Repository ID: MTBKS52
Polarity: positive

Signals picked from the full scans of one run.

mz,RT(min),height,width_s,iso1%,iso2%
201.011,0.09,9.1e0,4,-,-
102.094,0.10,2.3e1,8,-,-
107.957,0.10,6.1e0,5,-,-
139.029,0.12,6.1e0,7,-,-
139.973,0.13,1.8e1,4,-,-
160.991,0.14,7.1e0,3,-,-
185.997,0.14,1.5e1,3,-,-
117.939,0.14,1.4e1,11,-,-
112.961,0.14,5.1e0,6,-,-
143.963,0.16,2.0e1,10,-,-
115.970,0.16,5.1e0,4,-,-
135.948,0.18,1.2e1,7,-,-
111.025,0.19,8.1e0,2,-,-
142.965,0.19,1.8e1,9,-,-
121.124,0.19,7.1e0,4,-,-
130.972,0.21,2.9e1,10,-,-
111.972,0.21,7.1e0,6,-,-
149.956,0.23,6.1e0,4,-,-
128.955,0.25,2.7e1,13,-,-
102.097,0.27,1.4e1,5,-,-
118.949,0.30,8.1e0,7,-,-
281.057,0.30,7.1e0,3,-,-
143.961,0.32,1.9e1,6,-,-
155.007,0.33,3.5e1,17,-,-
139.968,0.34,1.8e1,10,-,-
117.941,0.34,1.3e1,4,-,-
102.091,0.35,1.9e1,3,-,-
185.989,0.36,1.4e1,7,-,-
118.955,0.36,8.1e0,3,-,-
117.934,0.38,1.5e1,4,-,-
111.978,0.38,5.1e0,5,-,-
128.958,0.40,2.6e1,11,-,-
281.060,0.40,8.1e0,5,-,-
121.122,0.40,5.1e0,5,-,-
159.969,0.41,5.6e0,2,-,-
143.970,0.41,2.3e1,3,-,-
139.972,0.42,1.7e1,8,-,-
142.968,0.43,2.1e1,16,-,-
107.070,0.44,5.1e0,6,-,-
102.094,0.48,1.4e1,9,-,-
118.947,0.50,1.1e1,5,-,-
128.953,0.53,2.1e1,5,-,-
281.051,0.53,8.1e0,7,-,-
145.936,0.55,1.5e1,6,-,-
135.951,0.55,1.3e1,3,-,-
107.959,0.55,6.1e0,9,-,-
142.963,0.58,1.4e1,5,-,-
236.939,0.58,5.1e0,4,-,-
130.973,0.59,2.9e1,7,-,-
128.956,0.60,2.2e1,7,-,-
102.096,0.60,1.8e1,13,-,-
185.993,0.61,2.1e1,4,-,-
143.966,0.63,2.0e1,8,-,-
106.999,0.63,6.5e0,4,-,-
135.950,0.63,1.1e1,4,-,-
113.968,0.66,4.5e1,4,-,-
258.890,0.66,9.1e0,3,-,-
129.144,0.68,1.7e1,4,-,-
203.923,0.69,8.1e0,5,-,-
496.917,0.70,3.0e1,3,-,-
149.957,0.70,2.7e1,2,-,-
498.922,0.70,2.6e1,3,-,-
105.969,0.70,1.1e1,4,-,-
412.930,0.71,4.4e1,3,-,-
263.940,0.71,4.2e1,3,-,-
555.872,0.71,4.2e1,3,-,-
442.889,0.71,3.7e1,3,-,-
481.863,0.71,3.2e1,4,-,-
528.894,0.71,3.1e1,4,-,-
105.009,0.71,2.9e1,4,-,-
226.996,0.71,2.6e1,3,-,-
133.007,0.71,2.5e1,3,-,-
755.844,0.71,2.4e1,4,-,-
110.268,0.71,2.2e1,3,-,-
584.899,0.71,1.8e1,3,-,-
328.899,0.72,1.6e1,4,-,-
424.887,0.72,1.4e1,3,-,-
215.921,0.73,4.5e1,3,-,-
117.952,0.73,4.3e1,4,-,-
153.042,0.73,2.0e1,3,-,-
399.842,0.74,1.9e1,3,-,-
1043.494,0.80,3.5e1,3,-,-
221.045,0.86,2.8e1,4,-,-
320.969,0.86,1.1e1,3,-,-
513.129,0.90,2.0e1,2,-,-
166.917,0.91,1.5e1,3,-,-
265.025,0.92,4.3e1,7,-,-
204.095,0.93,3.6e1,4,-,-
115.042,0.93,3.4e1,3,-,-
106.054,0.93,3.0e1,8,-,-
945.283,0.93,2.4e1,3,-,-
360.159,0.95,3.2e1,5,-,-
1038.344,0.95,2.3e1,2,-,-
696.234,0.96,4.5e1,3,64,-
381.558,0.96,3.4e1,3,-,-
740.173,0.96,2.6e1,3,-,-
1545.373,0.96,2.5e1,3,-,-
414.057,0.96,2.3e1,8,-,-
525.671,0.96,2.2e1,4,-,-
836.144,0.97,4.5e1,7,-,-
247.048,0.97,4.1e1,3,-,-
776.128,0.98,4.4e1,4,70,-
861.123,0.98,3.0e1,5,-,-
184.083,0.99,1.4e1,6,-,-
556.149,0.99,1.0e1,4,-,-
775.149,1.00,2.8e1,4,-,-
613.163,1.00,2.6e1,5,-,-
806.204,1.00,1.3e1,4,-,-
554.074,1.00,9.1e0,4,-,-
229.162,1.01,2.6e1,5,-,-
912.050,1.01,1.2e1,5,-,-
163.062,1.01,1.2e1,5,-,-
881.130,1.01,1.0e1,4,-,-
972.092,1.01,1.2e1,4,-,-
157.015,1.02,1.6e1,4,-,-
456.036,1.02,1.2e1,4,-,-
433.028,1.03,2.1e1,6,-,-
495.030,1.04,4.5e1,9,-,-
127.043,1.04,4.4e1,5,-,-
113.966,1.05,1.3e1,5,-,-
397.055,1.06,2.5e1,5,-,-
219.035,1.06,1.3e1,4,-,-
109.031,1.06,9.9e0,4,-,-
139.046,1.06,9.1e0,3,-,-
102.060,1.07,1.3e1,5,-,-
601.074,1.07,7.1e0,4,-,-
143.034,1.08,9.1e0,4,-,-
592.016,1.08,7.1e0,6,-,-
531.073,1.09,2.4e1,11,-,-
138.062,1.09,1.6e1,6,-,-
189.048,1.10,2.0e1,2,-,-
543.130,1.12,2.2e1,4,-,-
265.019,1.12,1.4e1,4,-,-
277.980,1.13,3.6e1,6,-,-
143.039,1.13,1.7e1,6,-,-
368.010,1.13,1.5e1,5,-,-
115.045,1.13,1.1e1,7,-,-
141.967,1.14,2.4e1,8,-,-
322.973,1.14,1.5e1,4,-,-
720.068,1.14,9.1e0,3,-,-
107.074,1.14,7.5e0,5,-,-
169.019,1.15,2.7e1,5,-,-
143.961,1.15,1.0e1,4,-,-
247.047,1.16,3.0e1,5,-,-
147.080,1.16,2.3e1,5,-,-
141.025,1.16,1.1e1,3,-,-
373.956,1.16,6.5e0,5,-,-
174.890,1.16,5.1e0,5,-,-
125.028,1.17,7.8e0,6,-,-
723.175,1.17,7.1e0,4,-,-
189.044,1.18,2.2e1,5,-,-
111.051,1.18,7.9e0,4,-,-
113.031,1.18,1.5e1,5,-,-
115.048,1.18,1.1e1,4,-,-
305.160,1.20,7.1e0,4,-,-
275.997,1.21,2.9e1,6,-,-
307.093,1.21,2.6e1,4,-,-
247.052,1.21,2.0e1,4,-,-
189.047,1.21,1.5e1,7,-,-
128.958,1.21,1.0e1,5,-,-
102.097,1.22,1.2e1,6,-,-
613.163,1.23,1.7e1,4,-,-
365.110,1.23,3.2e1,6,-,-
101.024,1.24,7.1e0,7,-,-
118.944,1.25,5.5e0,5,-,-
277.117,1.26,3.5e1,4,-,-
134.049,1.26,1.2e1,3,-,-
261.044,1.26,1.2e1,5,-,-
131.048,1.26,7.1e0,3,-,-
141.964,1.27,4.4e1,9,-,-
128.955,1.27,1.6e1,6,-,-
396.050,1.28,2.9e1,4,-,-
174.081,1.28,2.9e1,4,-,-
186.971,1.28,8.7e0,3,-,-
145.054,1.29,1.2e1,7,-,-
127.045,1.29,2.0e1,5,-,-
101.030,1.29,1.2e1,5,-,-
104.074,1.29,5.1e0,4,-,-
157.015,1.30,2.2e1,4,-,-
138.058,1.30,9.1e0,7,-,-
136.068,1.31,4.4e1,3,-,-
161.097,1.32,4.1e1,3,-,-
383.085,1.32,1.8e1,4,-,-
490.195,1.32,9.1e0,3,-,-
109.033,1.32,6.1e0,5,-,-
175.115,1.32,4.6e0,4,-,-
130.057,1.33,3.1e1,5,-,-
124.043,1.33,2.7e1,3,-,-
152.061,1.33,2.1e1,7,-,-
613.153,1.34,9.1e0,9,-,-
141.017,1.35,7.3e0,4,-,-
102.096,1.36,2.0e1,22,-,-
143.967,1.36,1.2e1,5,-,-
301.976,1.36,6.1e0,4,-,-
127.047,1.37,1.6e1,5,-,-
302.039,1.37,5.1e0,4,-,-
306.000,1.39,1.2e1,5,-,-
115.044,1.39,7.1e0,3,-,-
277.040,1.40,3.4e1,4,-,-
148.065,1.40,2.4e1,4,-,-
